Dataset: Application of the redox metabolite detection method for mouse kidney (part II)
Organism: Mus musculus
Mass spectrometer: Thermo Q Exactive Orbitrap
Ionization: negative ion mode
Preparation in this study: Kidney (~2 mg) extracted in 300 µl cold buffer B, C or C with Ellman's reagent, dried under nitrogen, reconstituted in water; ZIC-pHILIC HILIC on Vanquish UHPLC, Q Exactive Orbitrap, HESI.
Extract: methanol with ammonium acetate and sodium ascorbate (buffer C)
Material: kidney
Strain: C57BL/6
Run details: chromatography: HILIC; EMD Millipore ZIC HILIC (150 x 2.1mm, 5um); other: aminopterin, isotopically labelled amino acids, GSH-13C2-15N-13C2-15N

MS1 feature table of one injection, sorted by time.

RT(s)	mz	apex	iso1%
442	321.047	1.1e5	-
442	414.132	1.1e5	24
442	227.045	1.1e5	-
442	303.139	1.0e5	-
442	255.038	7.6e4	-
443	398.058	3.1e5	-
443	157.087	1.4e5	-
443	208.035	1.2e5	-
443	432.085	1.0e5	41
443	427.100	7.7e4	-
444	302.136	6.1e5	-
444	233.030	2.1e5	-
444	300.040	1.9e5	-
444	120.070	1.6e5	-
444	412.110	1.6e5	-
444	255.032	8.6e4	-
444	198.954	7.6e4	-
446	404.045	1.2e5	-
446	179.002	1.0e5	-
446	267.109	9.5e4	-
446	149.097	7.3e4	-
447	190.094	3.8e5	-
447	88.040	3.3e5	-
447	391.033	1.7e5	-
447	131.046	1.6e5	-
447	122.976	1.6e5	-
447	292.544	1.1e5	33
447	226.039	1.0e5	-
447	265.074	9.6e4	-
447	407.168	7.4e4	-
449	171.030	1.6e5	-
449	586.097	1.4e5	31
449	257.030	1.0e5	-
449	145.051	9.9e4	-
449	174.041	8.5e4	-
450	405.061	7.8e4	8
450	364.053	3.8e5	18
450	218.031	2.4e5	-
450	366.085	2.0e5	12
450	202.049	1.6e5	-
450	294.010	1.3e5	-
450	259.046	1.2e5	-
450	100.040	1.1e5	-
450	371.987	1.1e5	-
450	204.030	9.3e4	-
450	243.051	8.1e4	-
452	372.971	3.5e5	15
452	351.074	2.1e5	-
452	196.984	1.9e5	-
452	305.001	1.5e5	-
452	196.029	1.4e5	-
452	475.096	1.3e5	-
452	390.982	1.2e5	-
452	303.036	1.2e5	-
452	419.035	1.1e5	-
452	460.077	9.9e4	-
452	224.763	9.7e4	-
452	408.060	9.1e4	26
452	349.089	7.2e4	-
453	371.975	9.1e4	-
453	187.109	2.5e5	-
453	78.919	2.5e5	-
453	390.049	1.9e5	15
453	393.092	1.2e5	27
455	313.004	1.0e5	-
455	381.079	4.8e5	15
455	616.088	3.2e5	20
455	381.032	2.5e5	-
455	169.850	1.9e5	-
455	284.072	1.6e5	-
455	222.765	1.2e5	-
455	201.041	1.0e5	-
455	349.974	9.8e4	-
455	217.016	9.3e4	-
455	141.092	9.0e4	-
455	250.986	8.0e4	-
455	496.094	8.0e4	-
455	169.087	7.6e4	-
455	364.001	7.3e4	-
456	271.960	4.0e5	-
456	632.062	8.0e4	-
456	189.004	4.5e5	-
456	386.035	3.8e5	15
456	327.048	2.3e5	-
456	285.025	2.0e5	-
456	140.919	1.2e5	-
456	167.852	1.1e5	-
456	224.940	9.4e4	-
456	411.126	8.9e4	-
456	252.935	7.8e4	-
456	173.015	7.7e4	-
458	269.962	4.1e5	-
458	192.040	2.0e5	-
458	323.079	1.8e5	-
458	185.082	1.4e5	-
458	142.917	1.3e5	-
458	289.104	1.2e5	-
458	216.099	1.2e5	-
458	159.066	1.1e5	-
458	254.933	9.5e4	-
